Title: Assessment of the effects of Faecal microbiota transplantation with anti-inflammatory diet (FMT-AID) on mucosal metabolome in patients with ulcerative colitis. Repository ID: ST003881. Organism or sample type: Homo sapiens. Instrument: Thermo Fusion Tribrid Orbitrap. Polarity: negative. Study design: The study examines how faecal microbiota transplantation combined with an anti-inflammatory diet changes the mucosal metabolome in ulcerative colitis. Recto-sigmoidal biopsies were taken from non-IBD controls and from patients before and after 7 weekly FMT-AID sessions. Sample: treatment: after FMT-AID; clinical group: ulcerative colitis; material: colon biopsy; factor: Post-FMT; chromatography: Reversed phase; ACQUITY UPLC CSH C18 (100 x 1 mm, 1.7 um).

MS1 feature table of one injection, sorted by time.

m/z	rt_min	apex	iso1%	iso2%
90.9935	0.11	3.8e4	-	-
91.0132	0.17	4.3e4	-	-
260.9164	0.23	4.9e4	-	-
257.8566	0.23	1.1e4	-	-
196.9219	0.23	1.0e4	-	-
173.9261	0.26	1.3e5	-	-
129.9362	0.26	9.3e4	-	-
174.9263	0.26	1.5e4	-	-
89.0152	0.26	1.2e4	-	-
130.9364	0.26	1.1e4	-	-
194.9243	0.29	7.3e4	-	-
119.9074	0.29	2.0e4	-	-
275.9188	0.32	3.1e4	-	-
91.0137	0.32	2.9e4	-	-
116.9259	0.32	1.2e4	-	-
142.9289	0.32	1.1e4	-	-
303.9137	0.35	7.7e4	-	-
352.8538	0.35	6.7e4	-	-
99.9256	0.35	5.3e4	-	-
353.8961	0.35	5.2e4	-	-
184.9159	0.35	4.8e4	-	-
307.8907	0.35	4.3e4	-	-
291.8652	0.35	2.9e4	-	-
163.8973	0.35	2.9e4	-	-
209.9269	0.35	2.4e4	-	-
420.8413	0.35	2.3e4	-	-
236.9266	0.35	2.2e4	-	-
424.8182	0.35	2.1e4	-	-
375.8781	0.35	2.1e4	-	-
311.8336	0.35	1.9e4	-	-
145.9235	0.35	1.9e4	-	-
490.8176	0.35	1.8e4	-	-
218.8538	0.35	1.5e4	-	-
136.8917	0.35	1.2e4	-	-
324.8825	0.35	1.2e4	-	-
116.9423	0.35	1.1e4	-	-
194.9059	0.35	1.1e4	-	-
146.9232	0.38	9.3e4	-	-
261.8511	0.38	6.3e4	-	-
91.0127	0.38	3.3e4	-	-
